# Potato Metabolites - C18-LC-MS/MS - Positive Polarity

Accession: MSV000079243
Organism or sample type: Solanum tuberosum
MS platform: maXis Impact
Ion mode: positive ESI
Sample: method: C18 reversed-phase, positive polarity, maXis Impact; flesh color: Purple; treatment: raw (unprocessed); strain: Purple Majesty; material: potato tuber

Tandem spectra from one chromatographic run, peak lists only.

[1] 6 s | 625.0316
{"peak_list": [[622.0280, 100.0], [623.0310, 38.6], [540.0056, 13.9], [477.9888, 5.4], [558.0155, 5.3], [393.9690, 4.7], [475.9907, 4.5], [541.0093, 3.4], [455.9852, 2.8], [415.9700, 2.5]]}

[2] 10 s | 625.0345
{"peak_list": [[622.0275, 100.0], [623.0314, 34.0], [540.0037, 15.0], [477.9879, 7.3], [558.0130, 6.1], [393.9684, 5.3], [541.0067, 4.5], [455.9858, 3.4], [475.9915, 3.2], [413.9750, 2.8]]}

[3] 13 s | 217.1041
{"peak_list": [[126.9728, 100.0], [108.9622, 99.3], [162.9932, 96.4], [144.9825, 59.8], [200.9720, 54.5], [154.9674, 49.2], [182.9623, 48.9], [172.9773, 48.5], [190.9874, 46.5], [138.9708, 39.0]]}

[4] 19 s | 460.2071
{"peak_list": [[118.0875, 100.0], [268.9477, 35.9], [116.0724, 17.0], [119.0899, 8.4], [270.9448, 6.8], [117.0761, 5.9], [127.0392, 5.8], [164.9377, 5.4], [269.9530, 4.9], [99.0444, 4.2]]}

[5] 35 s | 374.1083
{"peak_list": [[136.0758, 100.0], [165.0546, 82.4], [182.0811, 73.3], [123.0439, 35.0], [147.0440, 18.3], [119.0490, 16.5], [166.0578, 9.4], [183.0853, 8.6], [137.0788, 7.2], [124.0470, 3.7]]}

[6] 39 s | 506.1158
{"peak_list": [[136.0749, 100.0], [182.0800, 94.8], [165.0545, 87.1], [166.0553, 21.4], [147.0433, 17.7], [123.0438, 17.3], [119.0518, 14.9], [227.0656, 14.4], [183.0844, 13.2], [129.1033, 11.2]]}

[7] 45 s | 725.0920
{"peak_list": [[622.0271, 100.0], [104.0705, 50.0], [152.0562, 41.9], [623.0271, 20.8], [540.0056, 6.6], [105.0762, 6.4], [87.0462, 6.0], [86.0590, 3.4], [622.1186, 3.3], [89.0418, 3.0]]}

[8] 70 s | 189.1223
{"peak_list": [[160.0760, 100.0], [161.0797, 20.3], [146.0611, 15.5], [143.0744, 11.8], [144.0766, 10.1], [159.0667, 9.6], [118.9731, 9.1], [144.0439, 8.2], [91.0854, 7.9], [105.0713, 7.9]]}

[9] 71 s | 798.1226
{"peak_list": [[160.0760, 100.0], [177.1018, 19.0], [622.0283, 18.5], [161.0788, 10.1], [623.0326, 3.1], [178.1043, 2.2], [162.0806, 1.4]]}

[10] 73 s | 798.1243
{"peak_list": [[160.0758, 100.0], [177.1019, 19.9], [622.0280, 13.4], [161.0783, 9.4], [178.1045, 2.3], [623.0317, 2.0], [132.0800, 1.1]]}

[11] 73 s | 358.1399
{"peak_list": [[160.0756, 100.0], [161.0776, 17.0], [151.0715, 11.8], [84.0462, 7.9], [182.0886, 7.6], [177.1010, 6.9], [130.0563, 6.8], [305.0652, 5.3], [160.1301, 5.0], [168.1011, 5.0]]}

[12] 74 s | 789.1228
{"peak_list": [[622.0276, 100.0], [151.0752, 63.4], [168.1016, 15.8], [623.0297, 14.1], [152.0785, 6.7], [540.0102, 2.9], [169.1064, 2.5], [624.0368, 2.5], [119.0498, 2.0]]}

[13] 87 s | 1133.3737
{"peak_list": [[284.0982, 100.0], [152.0565, 81.4], [285.1002, 20.5], [567.1902, 18.8], [568.1830, 6.5], [153.0569, 5.3], [286.1018, 2.6], [586.1755, 2.0], [569.2010, 1.9], [135.0243, 1.9]]}

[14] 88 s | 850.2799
{"peak_list": [[152.0567, 100.0], [284.0981, 39.6], [135.0315, 10.2], [285.0993, 10.2], [306.0784, 7.0], [601.1530, 5.6], [623.9663, 5.6], [444.1234, 5.5], [308.1113, 5.3], [642.9977, 5.3]]}

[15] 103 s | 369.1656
{"peak_list": [[175.0865, 100.0], [176.0873, 26.1], [148.0749, 12.0], [146.0577, 10.8], [158.0580, 10.5], [120.0799, 9.2], [166.0793, 9.1], [175.1198, 8.1], [280.1534, 7.2], [120.0426, 6.7]]}

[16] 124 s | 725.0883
{"peak_list": [[622.0283, 100.0], [104.0705, 21.1], [87.0427, 17.3], [105.0713, 12.0], [623.0376, 11.8], [86.0614, 10.5], [127.0388, 9.1], [400.1486, 9.1], [259.1180, 8.4], [88.0670, 8.1]]}

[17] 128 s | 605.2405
{"peak_list": [[245.1129, 100.0], [217.0798, 37.8], [246.1124, 18.1], [189.0854, 17.2], [361.1354, 16.5], [218.0826, 16.0], [274.1022, 14.6], [343.0836, 13.7], [333.1374, 13.5], [412.9900, 13.0]]}

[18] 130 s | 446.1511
{"peak_list": [[152.0556, 100.0], [135.0322, 16.3], [153.0584, 10.7], [127.0389, 6.8], [116.0745, 6.2], [154.0485, 5.6], [110.0324, 5.2], [203.0642, 4.9], [146.0540, 4.8], [188.0010, 4.8]]}

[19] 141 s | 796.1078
{"peak_list": [[175.0851, 100.0], [622.0261, 78.3], [157.0772, 55.5], [118.0663, 47.9], [158.0598, 31.7], [623.0359, 21.2], [176.0952, 20.7], [160.0731, 15.4], [517.0606, 14.4], [705.9829, 13.6]]}

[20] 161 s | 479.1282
{"peak_list": [[241.0611, 100.0], [269.0556, 65.6], [242.0591, 31.3], [214.0488, 26.0], [213.0619, 22.5], [217.0617, 17.0], [101.0706, 15.4], [197.9801, 15.0], [461.1282, 13.4], [152.0570, 12.6]]}

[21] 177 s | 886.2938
{"peak_list": [[578.1807, 100.0], [724.2425, 64.7], [579.1890, 32.3], [725.2322, 21.7], [249.0375, 21.1], [411.0873, 20.8], [416.1313, 19.0], [886.2883, 16.0], [495.1081, 15.8], [578.9848, 15.2]]}

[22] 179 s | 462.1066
{"peak_list": [[163.0396, 100.0], [228.0329, 40.3], [270.0409, 16.5], [184.9843, 14.6], [288.0486, 14.3], [136.0617, 13.9], [157.0036, 12.6], [164.0715, 12.2], [204.1318, 11.8], [182.9967, 11.4]]}

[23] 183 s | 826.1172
{"peak_list": [[622.0286, 100.0], [188.0705, 38.8], [205.0968, 18.3], [623.0308, 14.2], [189.0733, 5.1], [206.0998, 2.6], [540.0059, 2.2], [146.0602, 1.9], [624.0312, 1.6]]}

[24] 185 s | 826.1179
{"peak_list": [[622.0287, 100.0], [188.0703, 42.5], [205.0964, 19.5], [623.0310, 13.8], [189.0741, 4.1], [206.0991, 2.7], [624.0330, 2.2], [540.0054, 2.1], [146.0603, 1.9]]}

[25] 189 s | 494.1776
{"peak_list": [[188.0697, 100.0], [205.0985, 20.4], [146.0594, 20.3], [189.0742, 15.6], [132.0789, 8.8], [261.0545, 6.1], [206.0957, 5.7], [104.0487, 5.1], [114.0607, 5.1], [170.0557, 4.9]]}

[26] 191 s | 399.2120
{"peak_list": [[188.0705, 100.0], [146.0587, 21.7], [205.0959, 15.4], [189.0754, 7.9], [159.0899, 5.0], [143.0707, 4.7], [115.9628, 4.6], [144.0805, 4.5], [132.0799, 3.6], [118.0637, 3.2]]}

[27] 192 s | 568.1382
{"peak_list": [[177.0328, 100.0], [231.0434, 63.7], [243.0426, 33.9], [245.0577, 24.4], [421.0850, 22.7], [131.0437, 15.3], [179.0287, 14.7], [211.0722, 14.0], [130.0496, 13.0], [168.0116, 12.8]]}

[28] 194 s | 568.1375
{"peak_list": [[177.0328, 100.0], [231.0426, 75.0], [243.0431, 37.1], [130.0496, 28.7], [421.0811, 28.1], [245.0587, 28.1], [235.0207, 15.5], [232.0500, 15.5], [271.0171, 14.3], [140.0155, 13.9]]}

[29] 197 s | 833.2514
{"peak_list": [[205.0964, 100.0], [188.0711, 67.6], [206.0974, 20.7], [189.0727, 20.0], [411.6577, 14.7], [249.8818, 13.9], [146.0556, 13.4], [472.0977, 12.2], [557.0173, 10.2], [334.0727, 9.8]]}

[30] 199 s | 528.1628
{"peak_list": [[188.0705, 100.0], [189.0752, 29.2], [205.0965, 22.0], [146.0579, 18.2], [147.0638, 15.6], [213.0884, 13.4], [206.1166, 9.5], [245.1130, 8.7], [170.0827, 8.0], [325.0919, 7.9]]}

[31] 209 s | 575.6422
{"peak_list": [[231.0423, 100.0], [177.0314, 57.8], [265.0275, 36.7], [130.0505, 28.0], [235.0185, 26.7], [257.0733, 26.2], [185.0979, 25.3], [232.0453, 23.1], [409.0829, 22.9], [200.0720, 21.8]]}

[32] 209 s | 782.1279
{"peak_list": [[144.0802, 100.0], [622.0308, 25.3], [161.1078, 15.5], [145.0823, 14.3], [623.0284, 5.7], [143.0707, 3.7], [163.1101, 3.7], [146.0863, 3.5], [46.0293, 3.3], [651.5165, 3.1]]}

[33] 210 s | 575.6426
{"peak_list": [[231.0442, 100.0], [177.0331, 42.1], [409.0869, 30.5], [130.0512, 26.8], [232.0456, 18.1], [199.0728, 17.9], [235.0224, 16.4], [211.0178, 15.0], [257.0779, 15.0], [185.0584, 13.3]]}

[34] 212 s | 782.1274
{"peak_list": [[144.0803, 100.0], [622.0276, 20.3], [161.1079, 16.8], [145.0835, 7.6], [623.0243, 2.6], [162.1117, 2.5], [143.0719, 2.3], [540.0010, 1.8], [117.0674, 1.5], [146.0808, 1.2]]}

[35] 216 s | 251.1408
{"peak_list": [[163.0400, 100.0], [135.0445, 41.4], [145.0289, 31.1], [117.0339, 20.7], [164.0423, 8.6], [89.0396, 6.0], [136.0474, 3.6], [107.0498, 3.3], [146.0316, 2.5], [234.1119, 1.9]]}

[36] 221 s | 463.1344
{"peak_list": [[253.0593, 100.0], [225.0657, 45.0], [271.0715, 34.1], [243.0780, 24.1], [198.0558, 15.1], [250.1427, 14.2], [95.0269, 13.0], [227.0765, 12.2], [197.0731, 11.8], [226.0651, 11.8]]}

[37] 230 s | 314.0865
{"peak_list": [[152.0566, 100.0], [136.0617, 75.2], [135.0303, 37.2], [97.0287, 10.2], [153.0451, 7.3], [137.0625, 5.5], [110.0356, 5.3], [136.0309, 4.5], [116.0691, 3.5], [119.0343, 2.7]]}

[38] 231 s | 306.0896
{"peak_list": [[136.0621, 100.0], [119.0348, 27.5], [137.0618, 26.2], [180.0880, 13.0], [97.0808, 9.6], [109.0501, 9.3], [112.0524, 9.0], [111.0505, 8.6], [121.0622, 7.4], [129.1057, 7.2]]}

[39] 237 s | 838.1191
{"peak_list": [[622.0279, 100.0], [217.0967, 38.1], [144.0806, 21.4], [623.0309, 14.1], [218.0984, 4.3], [145.0838, 3.4], [540.0073, 2.5], [624.0296, 2.4], [219.1021, 1.2], [622.1721, 1.1]]}

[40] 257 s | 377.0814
{"peak_list": [[163.0390, 100.0], [135.0415, 65.3], [377.0855, 60.6], [215.0549, 41.8], [117.0347, 38.3], [124.9900, 35.0], [95.0482, 31.2], [145.0279, 28.7], [218.9896, 28.1], [84.0443, 26.0]]}

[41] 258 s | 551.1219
{"peak_list": [[163.0390, 100.0], [135.0448, 18.7], [164.0406, 18.2], [201.1220, 15.0], [429.0655, 14.2], [411.0606, 13.8], [145.0334, 11.5], [430.0700, 10.3], [181.0463, 9.9], [267.0328, 9.7]]}

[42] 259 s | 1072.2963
{"peak_list": [[167.0336, 100.0], [147.0437, 56.8], [293.1014, 54.4], [459.1272, 35.7], [258.0419, 27.7], [335.0753, 24.7], [420.0945, 16.0], [329.0865, 15.4], [168.0367, 13.1], [294.1041, 10.9]]}

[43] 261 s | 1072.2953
{"peak_list": [[147.0429, 100.0], [167.0337, 97.0], [293.1016, 82.4], [335.0750, 38.9], [258.0408, 33.3], [317.0628, 18.8], [329.0859, 16.2], [459.1238, 14.4], [168.0361, 13.3], [1054.2759, 12.7]]}

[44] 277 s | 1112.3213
{"peak_list": [[496.1224, 100.0], [658.1776, 35.9], [1112.3235, 34.8], [293.1028, 32.1], [147.0438, 31.3], [950.2689, 27.7], [330.0953, 20.8], [497.1235, 20.1], [358.0934, 18.2], [659.1792, 15.3]]}

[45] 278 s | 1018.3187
{"peak_list": [[564.1699, 100.0], [565.1727, 36.2], [293.1034, 23.6], [856.2640, 20.5], [147.0438, 19.0], [249.0417, 13.1], [495.1137, 10.8], [857.2683, 10.0], [402.1156, 9.4], [566.1703, 8.1]]}

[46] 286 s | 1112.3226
{"peak_list": [[496.1224, 100.0], [147.0444, 60.6], [658.1731, 58.9], [1112.3231, 52.2], [293.1011, 44.0], [294.1068, 29.4], [950.2703, 29.3], [317.0618, 27.7], [358.0958, 25.2], [497.1297, 22.6]]}

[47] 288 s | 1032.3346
{"peak_list": [[578.1856, 100.0], [870.2792, 29.3], [579.1899, 27.1], [249.0393, 16.0], [293.1015, 14.7], [871.2811, 14.5], [495.1111, 13.9], [147.0443, 10.1], [416.1331, 9.1], [1032.3295, 8.6]]}

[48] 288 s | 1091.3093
{"peak_list": [[317.0652, 100.0], [147.0431, 55.4], [479.1160, 49.0], [293.1036, 42.5], [298.1383, 39.7], [934.2617, 37.6], [933.2676, 37.4], [771.2194, 25.3], [480.1134, 24.2], [181.0485, 20.2]]}

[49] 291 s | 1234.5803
{"peak_list": [[427.1827, 100.0], [640.2869, 68.5], [511.2494, 66.8], [298.1382, 65.2], [293.0959, 59.4], [498.2200, 55.2], [303.0446, 48.6], [1164.2119, 43.1], [199.1074, 40.3], [317.0638, 39.8]]}

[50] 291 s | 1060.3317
{"peak_list": [[444.1291, 100.0], [293.1030, 67.8], [317.0662, 56.4], [606.1837, 43.0], [147.0442, 42.8], [1060.3397, 41.0], [426.1181, 40.8], [898.2817, 40.0], [933.2745, 38.6], [588.1672, 32.8]]}

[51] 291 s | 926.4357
{"peak_list": [[147.0427, 100.0], [148.0474, 38.6], [309.0934, 31.8], [227.1030, 26.9], [293.1041, 25.7], [455.1516, 25.0], [197.1272, 24.4], [119.0487, 22.0], [298.1406, 21.2], [397.2066, 17.2]]}

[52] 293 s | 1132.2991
{"peak_list": [[160.0957, 100.0], [147.0431, 79.6], [322.1485, 72.5], [177.0544, 66.5], [317.0649, 41.4], [178.0588, 35.2], [142.0842, 31.5], [293.1045, 26.2], [339.1076, 25.4], [125.0598, 24.7]]}

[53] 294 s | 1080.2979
{"peak_list": [[1080.2949, 100.0], [464.0961, 82.9], [626.1484, 37.9], [918.2420, 30.6], [147.0437, 23.2], [293.1031, 22.8], [465.1014, 21.7], [317.0640, 21.3], [919.2471, 19.6], [448.0982, 11.6]]}

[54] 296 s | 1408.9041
{"peak_list": [[317.0658, 100.0], [933.2659, 58.7], [771.2122, 29.7], [934.2678, 29.2], [479.1178, 27.9], [318.0690, 15.1], [772.2148, 13.3], [935.2703, 10.8], [480.1215, 6.5], [773.2182, 5.0]]}

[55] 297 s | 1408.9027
{"peak_list": [[317.0659, 100.0], [933.2654, 49.9], [479.1176, 28.7], [771.2117, 26.7], [934.2684, 24.3], [318.0687, 16.1], [772.2150, 13.4], [935.2708, 8.9], [480.1213, 6.7], [773.2170, 4.2]]}

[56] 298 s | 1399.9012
{"peak_list": [[317.0644, 100.0], [933.2664, 70.1], [479.1183, 39.2], [771.2121, 36.8], [934.2645, 33.7], [318.0698, 24.7], [772.2153, 15.0], [935.2682, 10.5], [773.2189, 9.3], [480.1221, 9.1]]}

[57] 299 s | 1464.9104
{"peak_list": [[317.0653, 100.0], [933.2668, 46.9], [479.1168, 32.6], [934.2674, 22.2], [771.2139, 21.7], [318.0689, 16.1], [772.2180, 14.8], [935.2720, 9.2], [480.1220, 8.6], [319.0722, 3.8]]}

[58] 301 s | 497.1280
{"peak_list": [[147.0439, 100.0], [167.0322, 95.0], [317.0640, 73.5], [391.0317, 45.8], [148.0501, 38.7], [277.0405, 37.7], [409.0445, 33.5], [209.0406, 27.5], [203.0178, 27.0], [150.0387, 21.0]]}

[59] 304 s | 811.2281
{"peak_list": [[147.0428, 100.0], [293.1005, 53.4], [331.0802, 16.7], [275.0876, 10.6], [466.1233, 10.3], [148.0472, 10.2], [249.0359, 9.6], [257.0817, 8.3], [83.0938, 7.5], [213.0922, 7.2]]}

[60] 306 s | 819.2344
{"peak_list": [[147.0446, 100.0], [249.0394, 71.4], [293.1027, 42.9], [411.0916, 16.9], [177.0594, 16.8], [148.0472, 16.7], [250.0446, 14.9], [294.1009, 14.1], [275.0853, 13.2], [345.0549, 11.5]]}
